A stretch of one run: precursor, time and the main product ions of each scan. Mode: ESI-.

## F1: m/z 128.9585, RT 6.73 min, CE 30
data = {72.167: 915, 84.669: 1000, 94.335: 903}

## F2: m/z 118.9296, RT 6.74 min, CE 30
data = {63.247: 1000}

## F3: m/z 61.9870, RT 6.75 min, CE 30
data = {61.987: 1000}

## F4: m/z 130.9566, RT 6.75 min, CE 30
data = {109.674: 1000}

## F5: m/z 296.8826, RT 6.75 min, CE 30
data = {128.959: 1000}

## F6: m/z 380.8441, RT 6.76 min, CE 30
data = {128.959: 1000}

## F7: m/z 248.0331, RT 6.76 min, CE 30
data = {72.008: 54, 147.044: 221, 164.071: 1000}

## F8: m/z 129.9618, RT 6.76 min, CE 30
data = {52.047: 770, 61.253: 833, 64.395: 874, 65.731: 763, 71.430: 835, 91.776: 807, 101.517: 854, 123.014: 1000}

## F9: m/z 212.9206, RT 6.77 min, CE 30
data = {64.969: 33, 128.959: 1000, 149.116: 29, 185.036: 29}

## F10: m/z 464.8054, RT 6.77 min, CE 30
data = {128.959: 1000, 212.921: 39}

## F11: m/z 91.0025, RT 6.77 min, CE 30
data = {57.852: 889, 59.955: 883, 60.411: 846, 84.657: 1000, 89.173: 831}

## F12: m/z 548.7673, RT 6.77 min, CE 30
data = {128.959: 1000, 212.920: 65, 296.882: 73}

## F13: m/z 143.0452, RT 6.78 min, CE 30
data = {58.969: 544, 71.013: 1000, 86.037: 559, 87.055: 946, 112.987: 522}

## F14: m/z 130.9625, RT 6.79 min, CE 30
data = {124.969: 947, 125.395: 1000}

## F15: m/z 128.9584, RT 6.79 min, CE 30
data = {51.224: 873, 51.978: 1000, 54.130: 901}

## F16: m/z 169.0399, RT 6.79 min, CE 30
data = {169.005: 8, 169.040: 1000}

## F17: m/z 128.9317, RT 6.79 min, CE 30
data = {72.057: 1000}

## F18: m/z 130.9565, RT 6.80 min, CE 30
data = {65.625: 854, 65.943: 810, 66.025: 880, 111.254: 1000}

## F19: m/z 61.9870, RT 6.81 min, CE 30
data = {61.987: 1000}

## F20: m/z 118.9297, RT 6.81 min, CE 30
data = {54.907: 978, 68.050: 860, 69.668: 877, 93.416: 1000, 99.469: 847}

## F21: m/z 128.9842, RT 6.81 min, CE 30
data = {62.170: 831, 65.313: 813, 65.328: 854, 98.109: 916, 117.854: 959, 124.850: 1000}

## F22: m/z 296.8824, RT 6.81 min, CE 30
data = {128.959: 1000}

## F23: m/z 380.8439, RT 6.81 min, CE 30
data = {128.959: 1000}

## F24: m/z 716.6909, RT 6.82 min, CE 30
data = {128.959: 1000, 212.921: 71, 296.882: 224, 380.844: 47}

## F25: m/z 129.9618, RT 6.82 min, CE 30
data = {72.041: 874, 74.062: 1000}

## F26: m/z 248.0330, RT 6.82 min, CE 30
data = {57.525: 33, 61.459: 29, 72.008: 35, 139.296: 33, 147.044: 163, 164.071: 1000, 214.547: 200}

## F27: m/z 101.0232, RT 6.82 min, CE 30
data = {50.220: 556, 58.669: 507, 73.028: 929, 90.132: 623, 101.023: 1000}

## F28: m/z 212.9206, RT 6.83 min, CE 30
data = {128.959: 1000}

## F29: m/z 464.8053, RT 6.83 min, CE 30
data = {128.959: 1000, 212.921: 37}

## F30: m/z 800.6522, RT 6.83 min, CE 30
data = {128.959: 1000, 212.920: 84, 296.882: 224, 380.844: 77}

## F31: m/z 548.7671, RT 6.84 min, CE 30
data = {128.959: 1000, 212.921: 56, 296.883: 68}

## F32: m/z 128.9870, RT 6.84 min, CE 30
data = {51.995: 785, 52.622: 1000, 63.165: 977, 109.877: 906, 125.970: 809}

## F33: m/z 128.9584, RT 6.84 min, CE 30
data = {50.811: 822, 53.623: 1000, 61.301: 784, 61.692: 816, 73.779: 756, 73.874: 833, 91.547: 816, 96.790: 803}

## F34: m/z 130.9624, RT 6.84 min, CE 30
data = {50.049: 802, 54.035: 906, 57.050: 892, 60.007: 1000, 61.955: 870, 64.914: 821, 74.011: 807, 80.943: 847, 82.075: 883, 86.014: 977, 90.916: 822, 95.118: 799, 101.089: 943, 102.913: 888, 128.027: 963}

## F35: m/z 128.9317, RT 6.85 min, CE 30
data = {91.742: 991, 112.485: 1000}

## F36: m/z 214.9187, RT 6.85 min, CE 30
data = {51.224: 36, 128.958: 1000, 130.956: 797, 174.551: 38}

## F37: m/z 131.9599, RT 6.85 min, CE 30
data = {53.042: 930, 56.085: 1000, 70.017: 842, 102.126: 792}

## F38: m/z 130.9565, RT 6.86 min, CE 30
data = {51.333: 929, 56.991: 888, 66.649: 827, 126.931: 1000}

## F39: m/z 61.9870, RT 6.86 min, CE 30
data = {61.987: 1000}

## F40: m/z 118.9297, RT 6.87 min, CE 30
data = {62.936: 813, 67.022: 1000, 70.823: 989}

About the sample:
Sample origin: Arabidopsis thaliana
Acquired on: Thermo Q Exactive HF hybrid Orbitrap
Preparation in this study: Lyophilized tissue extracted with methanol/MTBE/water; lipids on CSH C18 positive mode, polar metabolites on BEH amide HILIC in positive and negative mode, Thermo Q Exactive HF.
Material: plant tissue
Method: HILIC amide, negative mode
Data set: Arabidopsis Nit1 knockout metabolomics
Repository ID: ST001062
